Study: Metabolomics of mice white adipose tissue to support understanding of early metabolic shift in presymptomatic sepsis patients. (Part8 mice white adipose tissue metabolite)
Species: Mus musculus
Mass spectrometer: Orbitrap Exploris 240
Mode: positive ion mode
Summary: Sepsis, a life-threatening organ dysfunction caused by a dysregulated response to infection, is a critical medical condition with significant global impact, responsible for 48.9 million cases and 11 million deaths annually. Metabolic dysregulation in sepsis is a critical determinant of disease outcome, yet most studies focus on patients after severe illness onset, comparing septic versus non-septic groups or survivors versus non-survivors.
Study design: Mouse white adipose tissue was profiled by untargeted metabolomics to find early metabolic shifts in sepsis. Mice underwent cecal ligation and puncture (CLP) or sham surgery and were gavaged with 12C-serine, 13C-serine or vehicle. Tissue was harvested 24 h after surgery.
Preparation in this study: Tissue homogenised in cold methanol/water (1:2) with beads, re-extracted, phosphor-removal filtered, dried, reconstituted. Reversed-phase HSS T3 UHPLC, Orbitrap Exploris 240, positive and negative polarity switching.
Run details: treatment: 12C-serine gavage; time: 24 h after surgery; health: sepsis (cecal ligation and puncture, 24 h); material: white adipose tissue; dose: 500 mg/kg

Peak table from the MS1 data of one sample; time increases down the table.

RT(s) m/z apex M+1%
5 150.969 6.1e5 -
8 467.801 6.8e4 -
8 415.845 5.2e4 -
9 485.811 8.4e4 -
10 308.900 1.1e5 -
10 148.973 5.3e4 -
10 191.972 3.5e5 -
10 104.963 3.3e5 -
10 81.954 2.3e5 -
10 88.968 1.5e5 -
10 130.963 1.1e5 -
10 278.888 8.3e4 -
10 246.862 5.9e4 -
11 263.889 2.8e5 -
11 118.979 1.1e5 -
11 97.966 1.1e5 -
11 98.980 1.1e5 -
11 145.954 5.9e4 -
12 96.982 2.2e5 -
13 417.840 1.7e5 18
13 403.860 9.8e4 -
13 79.956 4.5e5 -
13 173.029 2.6e5 -
13 103.979 8.5e4 -
13 158.017 8.0e4 -
14 157.018 8.4e4 -
14 160.013 6.5e4 -
15 161.010 6.4e4 -
18 258.901 8.9e4 -
19 398.805 5.4e4 -
21 431.819 4.7e5 20
21 429.824 1.2e5 -
22 430.823 8.2e4 -
23 400.800 2.0e5 17
24 418.811 1.1e5 21
28 158.029 6.9e4 -
30 114.066 7.3e4 -
31 460.830 8.5e4 -
36 172.992 1.8e5 -
36 480.836 1.1e5 -
37 118.966 1.7e5 -
38 462.825 3.1e5 19
38 482.835 6.9e4 -
41 90.971 1.1e5 -
42 318.792 5.7e4 -
47 463.808 7.1e4 -
48 470.811 5.8e4 -
49 484.828 1.2e5 -
49 281.899 8.3e4 -
49 73.969 2.4e5 -
50 282.883 1.2e5 -
52 137.970 8.1e4 -
52 363.790 6.0e4 -
52 252.897 6.2e4 -
54 464.722 5.2e4 -
55 129.139 1.3e5 -
57 264.873 3.1e5 -
57 322.879 5.4e4 -
60 134.003 1.9e5 -
60 106.008 1.4e5 -
60 124.018 5.2e4 -
61 116.986 4.0e5 -
61 119.019 3.2e5 13
61 214.918 2.6e5 -
61 101.008 1.3e5 -
61 266.911 1.2e5 -
61 132.998 1.2e5 -
61 166.986 8.5e4 -
61 208.955 5.7e4 -
61 232.928 5.2e5 -
61 216.951 2.1e5 -
61 230.890 2.0e5 -
61 86.993 1.6e5 -
61 250.939 1.5e5 -
61 105.003 1.5e5 -
61 134.996 1.3e5 -
61 234.961 1.2e5 -
61 490.806 1.1e5 -
61 378.859 9.7e4 -
61 474.832 9.1e4 -
61 247.916 8.8e4 -
61 362.886 8.7e4 -
61 88.953 8.3e4 -
61 120.981 8.2e4 -
62 506.778 6.5e4 -
64 115.037 1.1e5 -
64 236.072 6.3e4 -
64 133.097 5.6e4 -
64 261.037 1.2e5 -
64 83.060 1.1e5 -
65 304.894 5.4e5 -
65 258.899 4.1e5 -
65 236.907 3.3e5 -
65 147.113 1.7e5 -
65 168.919 1.2e5 -
65 140.068 1.2e5 -
65 134.069 1.0e5 -
65 169.095 9.4e4 -
65 220.935 8.0e4 -
65 253.910 6.4e4 -
65 205.047 6.0e4 -
65 298.187 5.6e4 -
65 173.078 5.4e4 -
66 164.930 4.6e5 -
66 180.904 2.4e5 -
66 142.948 2.0e5 -
66 120.966 1.6e5 -
66 283.019 1.1e5 -
66 84.911 6.4e4 -
66 80.948 5.5e5 -
66 142.026 2.7e5 -
66 82.945 1.9e5 -
66 164.008 1.2e5 -
66 275.053 8.5e4 -
66 263.013 5.3e4 -
67 76.039 3.7e5 -
67 241.031 2.4e5 -
67 97.028 2.1e5 -
67 253.008 1.9e5 -
67 98.984 1.4e5 -
67 231.026 1.1e5 -
67 189.073 1.0e5 -
67 109.028 7.8e4 -
67 243.027 7.7e4 -
67 213.016 5.4e4 -
68 133.061 5.4e5 -
68 148.004 4.1e5 -
68 134.045 3.2e5 -
68 88.039 2.8e5 -
68 169.986 2.6e5 -
68 87.055 1.4e5 -
68 107.930 1.1e5 -
68 161.128 1.1e5 -
68 191.139 9.0e4 -
68 181.071 7.7e4 -
68 173.021 6.5e4 -
68 346.912 5.8e5 -
68 189.160 4.6e5 11
68 206.055 2.8e5 -
68 196.968 2.5e5 -
68 108.011 2.2e5 -
68 113.000 2.2e5 -
68 109.076 1.9e5 -
68 251.037 1.7e5 -
68 116.034 1.0e5 -
68 167.091 7.3e4 -
68 252.144 6.9e4 -
68 163.978 6.8e4 -
68 326.938 5.9e4 -
68 127.021 5.6e4 -
68 74.024 5.3e4 -
69 84.044 3.4e5 -
69 86.096 1.5e5 -
69 273.969 9.3e4 -
69 304.956 8.2e4 -
69 185.071 6.5e4 -
70 175.144 1.3e5 -
70 216.063 5.6e4 -
70 283.998 5.3e4 -
71 101.071 2.3e5 -
71 148.097 8.1e4 -
71 148.074 7.2e4 -
71 247.001 6.7e4 -
71 114.066 6.5e4 -
72 120.066 3.4e5 -
72 90.971 8.6e4 -
72 169.058 6.9e4 -
72 76.076 1.6e5 -
72 102.055 1.5e5 -
72 132.066 1.2e5 -
72 462.825 5.8e4 -
73 198.097 5.1e5 6
73 283.110 4.2e5 -
73 280.092 3.4e5 -
73 180.087 3.3e5 -
73 135.081 2.9e5 -
73 106.086 2.9e5 -
73 170.092 2.3e5 -
73 119.959 1.6e5 -
73 219.027 1.5e5 -
73 145.050 1.4e5 -
73 358.035 1.1e5 -
73 107.086 9.2e4 -
73 85.028 9.0e4 -
73 152.086 8.2e4 -
73 253.017 8.2e4 -
73 163.060 5.9e4 -
74 80.049 2.3e5 -
74 86.060 1.0e5 -
74 280.995 7.7e4 -
74 247.985 6.1e4 -
74 104.071 2.7e5 -
75 88.076 2.3e5 5
75 210.968 2.2e5 -
75 220.997 1.7e5 -
75 174.991 1.2e5 -
75 193.002 1.1e5 -
75 160.964 8.9e4 -
75 121.072 8.8e4 -
75 160.097 7.4e4 -
75 212.965 7.1e4 -
76 148.114 2.1e5 -
76 565.863 1.6e5 27
77 120.102 2.6e5 15
77 90.091 1.5e5 -
77 306.895 1.4e5 -
77 146.938 6.4e4 -
77 116.962 5.2e4 -
77 150.112 4.3e5 -
77 505.830 2.6e5 19
77 527.833 8.3e4 -
77 503.835 6.6e4 -
77 75.969 5.9e4 -
77 119.084 5.4e4 -
78 89.964 5.4e5 3
79 176.103 2.6e5 -
79 159.076 2.5e5 -
79 241.130 8.3e4 -
79 252.897 5.6e4 -
79 104.101 5.5e4 -
79 173.042 2.8e5 -
79 88.076 2.2e5 -
79 164.128 2.2e5 -
79 168.087 1.1e5 -
79 118.061 1.1e5 -
80 198.089 5.1e5 -
80 263.889 1.5e5 -
80 462.825 1.5e5 15
80 79.956 7.8e4 -
80 282.883 7.3e4 -
80 400.800 6.6e4 16
80 484.828 6.4e4 -
80 150.076 6.0e4 -
80 322.879 5.9e4 -
80 133.050 5.4e4 -
81 246.181 5.9e5 -
81 204.087 1.6e5 -
81 113.000 1.0e5 -
81 186.076 8.3e4 -
81 136.953 7.9e4 -
81 90.948 6.8e4 -
82 115.037 4.9e5 -
82 192.980 4.7e5 -
82 118.943 2.0e5 -
83 73.969 4.7e5 -
83 292.904 1.6e5 -
83 115.963 1.4e5 -
83 72.937 8.1e4 -
83 193.151 3.1e5 -
83 68.130 2.5e5 -
83 66.115 1.8e5 -
83 68.129 1.7e5 -
83 132.102 1.2e5 -
83 159.946 9.9e4 -
84 85.028 4.5e5 -
84 102.091 3.4e5 -
84 203.081 1.4e5 -
84 136.986 6.9e4 -
85 88.076 4.9e5 -
85 203.086 3.9e5 -
85 66.116 2.3e5 -
85 134.961 1.8e5 -
85 163.110 1.5e5 -
85 140.070 1.0e5 -
85 313.310 1.9e5 -
85 119.959 1.7e5 -
86 76.076 3.2e5 -
86 247.042 1.1e5 -
86 114.066 8.1e4 -
86 224.076 6.8e4 -
87 114.091 2.9e5 -
87 182.102 1.6e5 -
88 184.073 6.7e4 -
88 360.150 6.3e4 -
88 204.087 3.7e5 -
88 186.076 1.8e5 -
88 252.144 1.2e5 -
88 144.066 1.1e5 -
88 168.066 1.0e5 -
88 244.079 9.9e4 -
88 162.076 9.3e4 -
88 222.097 8.4e4 -
90 138.055 4.1e5 8
90 173.042 7.7e4 -
91 176.128 1.0e5 -
91 189.039 5.4e4 -
92 111.055 1.3e5 -
92 489.115 4.3e5 -
92 177.956 1.9e5 -
92 112.051 9.0e4 -
92 384.150 7.1e4 -
92 175.988 6.1e4 -
92 136.048 5.7e4 -
93 133.074 3.6e5 -
93 100.076 3.5e5 -
93 144.102 2.9e5 -
93 163.940 2.9e5 -
93 252.144 2.6e5 -
93 87.044 2.5e5 -
93 157.061 1.6e5 -
93 72.961 1.3e5 -
93 83.060 1.1e5 -
93 94.065 9.2e4 -
93 252.897 8.3e4 -
93 181.951 7.8e4 -
93 146.937 7.3e4 -
93 180.967 6.7e4 -
93 152.071 6.1e4 -
93 279.884 5.7e4 -
93 144.997 5.6e4 -
94 172.992 1.9e5 -
95 215.016 1.8e5 -
95 103.050 5.6e4 -
97 186.106 1.7e5 10
97 223.116 1.5e5 -
97 292.018 1.1e5 -
97 365.105 9.6e4 -
97 360.150 5.6e4 -
97 294.016 5.4e4 -
97 171.076 6.1e4 -
98 114.091 2.6e5 -
99 90.091 5.3e4 -
102 219.186 1.1e5 15
103 141.066 2.2e5 -
103 248.113 7.6e4 -
105 127.073 2.9e5 -
106 203.150 2.5e5 -
106 132.958 2.1e5 -
106 400.800 9.1e4 17
106 198.087 7.0e4 -
107 484.828 1.2e5 -
107 470.812 7.1e4 -
108 462.825 2.1e5 18
108 467.801 7.0e4 -
108 205.217 6.8e4 -
108 485.811 6.1e4 -
108 148.097 6.0e4 -
109 72.081 4.9e5 7
109 246.862 6.4e4 -
110 257.746 9.0e4 -
112 463.808 5.3e4 -
113 114.091 2.6e5 -
113 265.112 2.3e5 -
113 431.818 1.2e5 -
113 480.836 6.7e4 -
113 149.961 5.4e4 -
113 167.091 4.2e5 7
113 282.290 2.8e5 -
113 173.165 2.4e5 -
113 395.411 2.2e5 -
113 279.267 7.8e4 -
114 159.013 1.3e5 -
114 250.738 6.0e4 33
114 173.961 5.4e4 -
115 320.306 7.3e4 -
115 114.091 2.8e5 -
115 216.098 2.5e5 15
115 131.118 1.4e5 -
115 84.056 8.9e4 -
115 88.112 5.6e4 -
116 116.071 5.5e5 -
116 130.050 5.1e5 -
116 84.044 3.7e5 -
116 145.050 1.4e5 -
116 79.021 7.2e4 -
117 146.118 1.4e5 -
117 132.958 2.9e5 -
117 76.039 8.0e4 -
118 212.113 1.8e5 -
118 217.068 1.4e5 -
120 114.091 2.4e5 -
120 212.139 2.0e5 -
120 150.969 1.7e5 -
120 130.086 1.5e5 -
122 229.227 8.9e4 -
122 104.963 8.2e4 -
122 464.722 5.5e4 -
126 189.073 2.0e5 -
126 190.964 1.7e5 -
126 308.899 1.1e5 13
128 101.060 1.5e5 -
130 81.954 6.0e4 -
132 431.818 6.5e4 20
134 141.959 2.4e5 -
134 159.969 1.1e5 -
134 113.964 7.3e4 -
135 185.185 8.7e4 -
138 462.825 1.5e5 -
140 150.058 2.4e5 14
140 133.032 7.3e4 -
140 104.053 5.3e4 -
145 88.076 2.5e5 -
145 114.091 2.5e5 -
147 480.836 5.7e4 -
147 85.028 1.4e5 -
148 145.050 1.6e5 -
148 141.066 8.4e4 -
150 192.159 7.2e4 -
155 102.055 6.6e4 -
157 130.050 3.2e5 7
